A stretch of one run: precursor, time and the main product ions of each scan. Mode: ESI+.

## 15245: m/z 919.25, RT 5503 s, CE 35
287.06 100
288.06 17

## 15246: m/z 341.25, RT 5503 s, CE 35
325.20 100
307.32 6
301.09 4
109.05 3
249.17 3
123.07 3
174.92 3
297.19 2
283.26 2
255.15 2

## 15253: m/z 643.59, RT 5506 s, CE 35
335.44 100
625.08 62
336.42 43
358.35 34
581.29 31
585.42 30
606.85 29
643.46 29
555.29 26
355.21 26

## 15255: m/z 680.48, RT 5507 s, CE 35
663.48 100
662.05 94
662.82 59
634.13 48
646.21 37
562.95 36
609.37 34
499.78 31
606.92 31
619.62 29

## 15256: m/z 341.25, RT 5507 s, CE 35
325.20 100
301.11 6
307.19 5
249.22 4
247.31 3
109.07 2

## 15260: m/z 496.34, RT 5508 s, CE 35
478.33 100
184.01 41
440.10 9
479.16 3
450.18 2

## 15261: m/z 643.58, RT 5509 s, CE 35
335.32 100
625.17 53
336.29 30
469.31 22
391.29 22
339.46 22
585.60 16
370.16 16
456.87 15
525.32 10

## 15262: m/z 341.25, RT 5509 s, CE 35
325.19 100
307.34 5
301.14 4
283.28 3
247.19 3
122.92 3
175.12 3
110.96 2
297.14 2
241.00 2

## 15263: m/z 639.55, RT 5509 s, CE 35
621.37 100
389.39 43
407.04 35
387.10 24
369.48 11
481.13 11
579.35 11
491.29 9
313.17 9
233.20 9

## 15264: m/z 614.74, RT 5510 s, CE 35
597.41 100
596.50 76
579.23 72
565.16 65
467.26 38
571.83 38
543.35 37
547.40 36
554.94 34
509.23 31

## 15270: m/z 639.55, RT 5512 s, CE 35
621.37 100
389.24 48
406.91 16
371.24 13
603.10 12
611.66 9
387.27 7
431.51 6
578.34 6
369.25 5

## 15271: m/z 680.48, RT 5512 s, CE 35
662.20 100
410.16 21
631.46 19
424.44 18
343.39 17
627.20 15
663.39 14
297.09 13
501.69 13
644.85 13

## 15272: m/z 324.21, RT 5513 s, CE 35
268.15 100
212.09 4
306.19 2

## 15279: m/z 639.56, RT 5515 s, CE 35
621.36 100
389.26 39
358.22 33
406.92 21
371.13 20
611.47 17
603.09 16
405.84 16
493.24 14
630.75 13

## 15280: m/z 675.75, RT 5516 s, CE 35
657.40 100
629.54 69
658.21 59
467.10 52
449.18 48
597.20 42
327.15 39
641.34 39
601.21 38
397.04 34

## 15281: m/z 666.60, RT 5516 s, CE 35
363.31 100
649.62 93
469.41 74
549.44 49
311.49 45
628.27 43
573.33 40
648.79 37
631.39 33
624.30 32

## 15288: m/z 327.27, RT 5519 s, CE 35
310.17 100
282.19 8
250.20 7
292.07 5
228.11 5
309.55 5
214.06 5
249.26 3
130.05 3
128.93 3

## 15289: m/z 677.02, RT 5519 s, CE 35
659.57 100
658.32 81
517.24 48
417.47 48
603.76 48
269.22 45
540.99 41
587.27 41
535.54 40
616.44 37

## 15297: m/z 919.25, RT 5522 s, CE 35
287.06 100

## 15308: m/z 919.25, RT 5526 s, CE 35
287.03 100

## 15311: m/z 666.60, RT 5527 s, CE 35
610.30 100
609.47 58
648.29 54
631.24 37
554.39 35
649.62 32
501.87 28
553.21 22
621.04 21
509.44 21

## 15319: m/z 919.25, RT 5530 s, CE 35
287.03 100

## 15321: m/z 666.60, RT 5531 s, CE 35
648.40 100
649.31 82
610.51 70
620.05 65
464.55 53
630.38 48
585.24 47
631.09 46
287.36 42
309.32 33

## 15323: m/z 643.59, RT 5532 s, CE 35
625.35 100
335.43 78
590.27 14
643.23 13
525.44 12
567.56 12
187.23 11
453.20 10
401.26 10
267.04 10

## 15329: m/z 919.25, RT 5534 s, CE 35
287.03 100
288.08 32

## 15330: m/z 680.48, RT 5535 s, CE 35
481.22 100
662.29 67
647.52 43
552.69 33
663.38 30
575.30 29
427.15 28
535.53 27
286.53 26
595.39 26

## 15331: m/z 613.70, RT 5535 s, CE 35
595.54 100
553.64 43
578.17 40
421.33 29
564.28 28
305.48 27
427.34 25
447.73 25
255.11 24
312.32 24

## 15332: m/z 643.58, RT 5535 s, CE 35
335.40 100
625.30 65
336.38 32
497.05 17
255.17 16
596.98 15
453.57 13
626.37 13
606.75 11
477.16 11

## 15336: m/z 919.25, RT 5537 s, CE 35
287.07 100
288.09 25

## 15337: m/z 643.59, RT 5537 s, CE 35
335.50 100
625.74 32
585.35 31
625.02 30
527.54 24
336.49 21
569.18 19
555.48 18
565.01 14
255.25 14

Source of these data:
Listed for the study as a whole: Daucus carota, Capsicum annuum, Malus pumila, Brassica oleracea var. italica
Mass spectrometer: LTQ-FT (Thermo Fisher Scientific)
Sample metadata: organism: Daucus carota; isolate: KDRI2022_SE62_KP004; tissue: root
Data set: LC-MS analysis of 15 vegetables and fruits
